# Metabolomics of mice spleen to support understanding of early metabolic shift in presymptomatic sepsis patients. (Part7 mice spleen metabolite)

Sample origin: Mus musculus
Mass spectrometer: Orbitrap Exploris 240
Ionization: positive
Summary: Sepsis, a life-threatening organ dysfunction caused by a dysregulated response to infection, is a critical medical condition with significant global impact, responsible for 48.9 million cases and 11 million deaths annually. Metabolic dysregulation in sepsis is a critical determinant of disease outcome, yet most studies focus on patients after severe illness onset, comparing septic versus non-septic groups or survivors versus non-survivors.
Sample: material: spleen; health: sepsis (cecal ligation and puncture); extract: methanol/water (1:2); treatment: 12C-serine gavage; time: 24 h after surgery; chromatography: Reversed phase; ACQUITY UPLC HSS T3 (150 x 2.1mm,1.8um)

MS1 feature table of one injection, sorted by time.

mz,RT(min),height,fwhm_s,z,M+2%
289.085,1.82,6.8e5,3,-,-
405.156,1.82,5.9e5,2,-,-
235.119,1.82,4.0e5,3,-,-
347.199,1.83,1.6e6,3,2,-
290.182,1.83,1.6e6,3,1,-
218.011,1.83,8.2e5,3,1,11
255.098,1.83,3.3e5,3,-,-
204.098,1.84,1.3e6,3,1,-
187.071,1.84,9.5e5,3,1,-
431.236,1.84,6.1e5,3,1,-
145.061,1.84,3.3e5,3,-,-
226.080,1.84,3.0e5,5,-,-
170.045,1.84,2.9e5,3,-,-
348.085,1.84,2.9e5,3,-,-
389.104,1.84,2.6e5,3,-,-
231.145,1.85,1.6e6,3,2,-
317.193,1.85,1.4e6,3,1,-
159.076,1.85,7.4e5,3,1,-
199.069,1.85,6.7e5,3,-,-
540.835,1.85,4.5e5,3,2,-
461.283,1.85,4.3e5,3,1,-
80.049,1.87,2.2e6,11,1,-
287.117,1.87,8.0e5,3,-,-
122.071,1.87,7.2e5,2,-,-
89.964,1.87,4.1e5,5,-,-
144.048,1.87,2.7e5,2,-,-
234.108,1.87,2.6e5,3,-,-
289.187,1.88,1.1e6,3,-,-
222.112,1.88,1.1e6,5,1,-
132.958,1.88,2.8e5,45,-,-
374.215,1.88,2.6e5,3,-,-
245.113,1.89,1.1e6,3,1,-
189.087,1.89,8.1e5,3,-,-
255.145,1.89,7.6e5,3,1,-
120.066,1.89,3.6e5,3,-,-
262.122,1.89,3.0e5,3,-,-
114.091,1.89,2.9e5,16,1,-
256.275,1.89,2.9e5,3,-,-
214.640,1.90,1.2e6,6,2,-
417.198,1.90,5.9e5,4,1,-
180.069,1.90,5.8e5,3,1,-
369.709,1.90,4.5e5,3,2,-
285.119,1.90,3.3e5,3,-,-
305.043,1.90,2.4e5,3,-,-
74.060,1.91,8.2e5,3,-,-
185.128,1.91,3.8e5,8,2,-
369.250,1.91,3.8e5,8,1,-
366.261,1.91,3.4e5,3,2,-
284.135,1.92,6.3e5,3,-,-
73.969,1.92,2.9e5,12,-,-
84.044,1.93,1.5e6,3,1,-
173.092,1.95,1.6e6,4,1,2
76.039,1.95,5.3e5,3,-,-
251.671,1.95,4.7e5,3,2,-
246.181,1.96,2.0e6,3,1,-
203.103,1.96,6.0e5,13,1,-
331.209,1.96,2.5e5,3,-,-
212.113,1.97,2.4e6,4,1,1
276.166,1.97,1.0e6,3,1,-
180.087,1.97,5.3e5,4,1,-
411.147,1.97,4.5e5,3,1,-
217.082,1.97,4.4e5,4,1,-
145.050,1.98,1.0e6,6,-,-
260.172,1.98,5.5e5,3,-,-
163.060,1.98,5.3e5,4,1,-
85.028,1.98,5.2e5,4,-,-
205.082,1.98,4.5e5,3,-,-
195.086,1.98,3.7e5,3,-,-
223.148,1.98,2.8e5,3,2,-
167.091,1.98,2.6e5,18,1,-
272.172,1.99,1.4e6,4,1,-
202.634,1.99,2.8e5,3,-,-
235.092,2.00,4.4e5,3,1,-
130.086,2.00,3.9e5,4,-,-
256.090,2.02,6.9e5,3,1,-
145.061,2.02,4.7e5,3,-,-
259.092,2.02,3.2e5,3,-,-
317.218,2.02,2.6e5,4,1,-
388.231,2.03,3.1e5,4,1,-
317.193,2.04,3.9e5,4,1,-
251.070,2.06,7.3e5,4,1,4
318.177,2.06,3.5e5,4,1,-
262.176,2.06,2.6e5,4,1,-
84.044,2.08,1.3e6,4,1,-
102.055,2.08,7.4e5,4,1,-
89.964,2.08,5.0e5,16,-,-
262.103,2.08,2.6e5,4,1,-
303.178,2.08,2.4e5,5,-,-
391.182,2.09,3.6e5,4,1,-
190.964,2.10,2.7e5,4,-,-
264.101,2.12,9.0e5,4,1,4
361.219,2.12,2.5e5,3,-,-
73.969,2.15,3.4e5,11,-,-
101.060,2.16,1.2e6,4,1,-
147.076,2.16,2.9e5,5,1,-
230.113,2.17,8.3e5,4,-,-
80.049,2.17,5.9e5,11,-,-
348.151,2.17,4.2e5,3,1,-
189.123,2.18,2.0e6,4,1,-
201.123,2.20,6.5e5,4,1,-
120.065,2.20,2.5e5,4,-,-
246.156,2.23,2.1e6,5,1,-
112.051,2.25,5.2e5,5,-,-
457.169,2.25,2.8e5,6,1,9
89.964,2.29,5.9e5,7,-,-
204.087,2.31,2.6e5,4,-,-
80.049,2.32,4.6e5,6,-,-
353.029,2.34,5.5e5,3,1,19
249.983,2.34,4.7e5,4,1,10
102.055,2.34,4.0e5,4,-,-
352.021,2.34,3.1e5,3,-,-
461.225,2.34,3.1e5,13,1,-
278.153,2.35,8.0e5,4,1,4
333.188,2.36,2.6e5,5,1,-
193.097,2.37,2.5e5,4,1,-
231.116,2.38,4.1e5,14,-,-
89.964,2.39,5.9e5,11,-,-
274.187,2.41,1.5e6,4,1,-
237.090,2.41,4.6e5,4,1,-
289.187,2.43,2.0e6,5,1,-
80.049,2.43,5.0e5,4,-,-
73.969,2.43,3.6e5,13,-,-
260.160,2.44,2.9e5,4,-,-
303.177,2.45,7.9e5,5,1,-
231.098,2.45,2.8e5,11,-,-
205.121,2.47,1.1e6,5,-,-
407.238,2.47,2.6e5,3,-,-
90.055,2.49,4.7e5,4,-,-
183.074,2.49,3.0e5,5,-,-
227.102,2.52,4.9e5,5,1,-
226.118,2.52,4.5e5,5,1,-
244.129,2.52,4.5e5,5,1,-
287.117,2.52,3.1e5,5,1,-
290.134,2.52,2.8e5,4,-,-
276.167,2.55,7.2e5,5,1,-
120.065,2.59,1.9e6,4,1,-
173.092,2.59,1.3e6,4,1,-
213.085,2.59,5.1e5,4,-,-
201.087,2.61,2.3e6,5,1,-
84.044,2.63,7.7e5,5,1,-
240.095,2.63,3.0e5,5,1,-
73.969,2.63,3.0e5,5,-,-
245.077,2.64,4.1e5,5,1,-
267.059,2.64,2.5e5,4,1,-
370.172,2.65,3.0e5,5,1,-
275.135,2.70,5.5e5,4,1,-
73.969,2.71,2.9e5,5,-,-
229.155,2.75,2.8e5,6,1,-
302.213,2.80,4.2e5,6,2,-
235.092,2.80,3.9e5,4,1,-
217.129,2.80,2.7e5,4,1,-
118.086,2.81,9.2e5,36,-,-
248.124,2.87,2.0e6,5,1,1
231.098,2.89,4.4e5,5,1,-
230.113,2.89,4.4e5,5,-,-
324.167,2.91,4.2e5,13,1,-
310.176,2.95,7.8e5,5,1,2
215.648,2.96,5.6e5,6,2,-
265.085,2.97,2.9e5,4,1,-
262.176,3.01,1.6e6,5,1,1
262.140,3.01,7.9e5,5,1,-
80.049,3.01,5.4e5,35,-,-
187.108,3.02,3.6e5,39,-,-
319.140,3.03,5.6e5,4,1,-
72.081,3.06,9.1e5,2,1,-
73.969,3.07,2.8e5,19,-,-
72.081,3.08,1.4e6,4,1,-
204.087,3.11,8.7e5,5,1,-
186.076,3.11,3.7e5,5,1,-
236.113,3.11,2.6e5,5,1,-
349.208,3.12,1.1e6,5,1,2
173.092,3.13,4.2e5,5,1,-
212.113,3.17,4.5e5,5,1,-
163.060,3.17,3.2e5,5,1,-
275.135,3.18,6.3e5,5,1,-
80.049,3.21,5.6e5,14,-,-
290.171,3.23,1.1e6,5,1,2
221.113,3.28,1.0e6,4,-,-
203.103,3.28,5.5e5,4,1,-
74.060,3.28,3.1e5,6,1,-
330.693,3.29,3.7e5,9,2,-
173.092,3.29,3.0e5,4,-,-
278.117,3.34,7.0e5,6,1,4
80.049,3.34,6.0e5,18,-,-
266.075,3.34,5.8e5,7,1,-
73.969,3.34,3.7e5,18,-,-
549.100,3.35,3.2e5,5,1,47
251.106,3.37,6.2e5,6,1,5
246.145,3.49,1.4e6,5,1,-
240.095,3.49,3.7e5,5,1,-
129.066,3.49,2.8e5,5,-,-
304.161,3.50,1.9e6,5,1,1
201.087,3.52,6.7e5,5,1,-
205.118,3.54,8.4e5,5,1,-
152.057,3.54,4.0e5,5,1,-
72.081,3.55,9.7e5,4,1,-
221.113,3.61,1.7e6,5,-,-
203.103,3.61,3.2e5,5,1,-
89.964,3.64,7.1e5,99,-,-
264.873,3.64,2.9e5,28,-,-
263.889,3.64,2.5e5,29,1,19
248.124,3.69,4.9e5,5,1,-
136.062,3.69,4.2e5,5,1,-
135.969,3.69,4.0e5,47,-,-
317.193,3.69,3.8e5,5,1,-
80.049,3.71,5.5e5,12,-,-
186.058,3.75,4.0e5,7,1,6
246.145,3.77,2.4e6,5,1,1
86.096,3.77,8.4e5,2,-,-
133.105,3.83,8.9e5,5,1,-
232.027,3.83,6.0e5,5,1,10
69.070,3.83,3.9e5,5,1,-
447.203,3.83,2.7e5,4,-,-
233.113,3.83,2.6e5,5,1,-
116.107,3.84,1.1e6,6,1,-
231.097,3.84,3.0e5,5,1,-
114.055,3.87,5.4e5,7,1,-
375.235,3.98,3.4e5,6,1,-
96.159,3.99,2.4e6,2,-,-
95.153,4.00,4.7e5,3,1,4
296.124,4.00,3.5e5,6,1,-
242.089,4.03,3.6e5,5,1,10
143.118,4.03,3.1e5,5,1,-
118.086,4.04,1.5e6,19,-,-
141.158,4.04,1.3e6,4,-,-
95.153,4.04,6.9e5,4,1,3
104.071,4.04,4.8e5,6,1,-
260.172,4.07,1.3e6,5,1,-
117.959,4.11,1.6e6,105,-,-
150.055,4.11,7.8e5,6,1,-
168.065,4.11,7.5e5,6,1,-
86.096,4.12,2.3e6,2,-,-
219.098,4.15,4.8e5,6,1,-
162.956,4.15,2.8e5,119,-,-
87.100,4.16,1.6e6,5,-,-
73.969,4.16,3.4e5,14,-,-
161.092,4.17,5.0e5,5,1,-
448.210,4.18,9.4e5,5,1,6
317.116,4.18,9.2e5,5,1,21
345.224,4.18,7.7e5,5,1,-
578.297,4.18,5.6e5,5,1,8
363.121,4.18,5.2e5,5,1,-
894.406,4.18,3.7e5,3,1,20
502.130,4.18,3.1e5,5,2,-
475.169,4.18,3.0e5,4,2,-
474.666,4.18,2.9e5,5,-,-
633.224,4.18,2.8e5,4,1,28
232.027,4.19,1.6e6,6,1,12
447.202,4.19,8.6e5,5,-,-
763.311,4.19,4.6e5,5,1,24
154.084,4.19,2.5e5,5,-,-
117.959,4.20,1.1e6,3,-,-
221.095,4.21,8.6e5,4,1,-
222.112,4.22,2.1e6,5,1,-
237.090,4.22,8.0e5,4,1,4
569.286,4.22,4.7e5,3,2,-
347.204,4.22,4.0e5,3,1,-
388.231,4.22,2.6e5,3,-,-
80.049,4.23,2.1e6,3,-,-
143.082,4.23,1.7e6,3,1,-
423.233,4.23,9.7e5,3,2,-
254.111,4.23,3.5e5,3,-,-
268.141,4.26,7.2e5,4,-,-
484.324,4.26,3.9e5,3,3,-
335.006,4.26,3.3e5,5,-,-
355.173,4.26,2.7e5,3,-,-
411.899,4.27,2.0e6,2,3,-
617.344,4.27,1.1e6,2,2,-
138.043,4.27,7.2e5,2,1,-
295.066,4.28,1.9e6,3,1,-
90.055,4.28,1.3e6,4,1,-
132.066,4.28,6.1e5,4,-,-
175.002,4.28,5.2e5,3,-,-
236.971,4.28,3.3e5,3,-,-
357.893,4.29,1.1e6,3,3,-
295.187,4.29,8.9e5,3,2,-
208.640,4.29,3.9e5,3,-,-
459.329,4.29,3.6e5,3,-,-
230.168,4.29,3.0e5,3,-,-
400.579,4.30,2.1e6,2,3,-
219.098,4.30,1.4e6,3,1,-
353.221,4.30,6.2e5,3,3,-
215.103,4.30,5.3e5,3,-,-
246.134,4.30,4.3e5,3,-,-
409.677,4.31,4.0e5,3,2,-
441.626,4.31,3.3e5,3,3,-
395.907,4.33,9.5e5,3,3,-
641.414,4.33,6.1e5,3,3,-
481.563,4.33,4.2e5,3,-,-
481.312,4.33,3.9e5,3,-,-
193.064,4.33,3.7e5,3,-,-
631.410,4.34,7.8e5,3,3,-
550.690,4.34,5.6e5,3,3,-
473.810,4.34,5.3e5,3,2,-
474.061,4.34,5.0e5,3,-,-
300.191,4.34,3.1e5,2,-,-
315.203,4.34,3.0e5,7,1,-
345.250,4.35,7.7e5,3,-,-
167.091,4.35,5.2e5,5,-,-
189.073,4.35,4.2e5,7,-,-
310.151,4.35,4.0e5,3,2,-
319.140,4.36,5.9e5,3,-,-
417.209,4.36,5.8e5,3,-,-
416.571,4.36,4.9e5,2,-,-
146.118,4.36,3.9e5,10,-,-
374.701,4.36,3.3e5,2,-,-
397.256,4.37,8.2e5,3,-,-
251.166,4.37,6.2e5,3,-,-
629.798,4.37,5.9e5,3,-,-
199.132,4.37,5.8e5,3,-,-
152.107,4.37,5.1e5,7,-,-
629.998,4.37,5.0e5,3,-,-
190.618,4.37,4.1e5,3,-,-
630.200,4.37,3.6e5,2,-,-
287.190,4.37,3.5e5,3,2,-
630.903,4.37,3.2e5,3,-,-
73.969,4.37,2.9e5,48,-,-
525.000,4.37,2.8e5,2,-,-
525.164,4.37,2.6e5,7,-,-
453.173,4.38,1.9e6,2,-,-
250.079,4.38,9.6e5,3,1,-
288.167,4.38,8.2e5,3,-,-
226.082,4.38,5.2e5,3,-,-
495.518,4.38,4.6e5,3,-,-
786.996,4.38,4.4e5,3,2,-
787.246,4.38,3.9e5,3,-,-
629.598,4.38,3.4e5,3,-,-
364.137,4.38,3.3e5,3,-,-
516.311,4.38,2.4e5,4,-,-
347.229,4.39,1.5e6,3,1,-
246.145,4.39,1.3e6,4,1,-
274.187,4.39,8.9e5,2,-,-
403.230,4.39,8.3e5,3,-,-
477.171,4.39,6.7e5,3,-,-
619.397,4.39,5.6e5,3,-,-
619.146,4.39,5.3e5,3,-,-
618.896,4.39,4.4e5,3,-,-
495.318,4.39,4.0e5,3,-,-
229.118,4.39,3.8e5,4,-,-
247.075,4.39,3.6e5,3,-,-
201.123,4.39,3.4e5,3,-,-
495.719,4.39,3.1e5,4,-,-
635.400,4.39,2.9e5,3,-,-
444.208,4.39,2.7e5,3,-,-
86.096,4.40,1.9e6,3,-,-
269.113,4.40,1.3e6,3,-,-
123.044,4.40,8.3e5,3,-,-
147.044,4.40,8.0e5,3,-,-
302.219,4.40,6.6e5,2,-,-
282.006,4.40,5.8e5,3,-,-
329.722,4.40,4.6e5,3,-,-
119.049,4.40,4.2e5,3,-,-
754.972,4.40,3.7e5,3,2,-
204.063,4.40,3.3e5,3,-,-
286.083,4.40,2.9e5,2,-,-
754.722,4.40,2.7e5,3,2,-
217.118,4.42,2.4e6,11,-,-
584.294,4.42,1.0e6,2,-,-
507.991,4.42,5.0e5,3,3,-
604.379,4.42,4.7e5,3,-,-
252.150,4.42,4.2e5,3,-,-
604.176,4.42,3.3e5,7,-,-
603.978,4.42,3.1e5,3,-,-
604.580,4.42,2.5e5,3,-,-
383.204,4.43,1.7e6,3,-,-
315.194,4.43,1.7e6,3,3,-
272.124,4.43,1.3e6,3,-,-
117.959,4.43,1.2e6,83,-,-
134.081,4.43,1.1e6,3,-,-
271.140,4.43,9.1e5,3,-,-
227.102,4.43,5.8e5,8,-,-
472.288,4.43,5.7e5,3,-,-
361.245,4.43,4.9e5,3,-,-
223.075,4.43,4.6e5,3,-,-
144.065,4.43,4.4e5,5,-,-
331.234,4.43,4.2e5,3,-,-
602.843,4.43,3.3e5,3,-,-
590.370,4.44,1.6e6,3,2,-
393.916,4.44,9.6e5,3,3,-
491.905,4.44,7.9e5,2,3,-
587.123,4.44,7.2e5,3,-,-
279.677,4.44,6.0e5,3,-,-
629.791,4.44,5.3e5,3,-,-
586.872,4.44,4.7e5,3,2,-
786.986,4.44,4.3e5,2,-,-
787.235,4.44,3.5e5,3,-,-
286.703,4.44,2.8e5,3,-,-
491.569,4.44,2.7e5,4,-,-
655.817,4.44,2.7e5,2,-,-
104.053,4.45,2.1e6,3,-,-
258.181,4.45,1.6e6,3,1,-
233.113,4.45,1.4e6,3,1,-
310.522,4.45,1.3e6,2,-,-
158.154,4.45,1.1e6,3,-,-
219.098,4.45,9.0e5,5,-,-
465.280,4.45,6.8e5,3,-,-
388.231,4.45,3.9e5,3,-,-
345.225,4.46,1.8e6,3,1,-
328.169,4.46,1.7e6,3,2,-
276.119,4.46,8.6e5,3,-,-
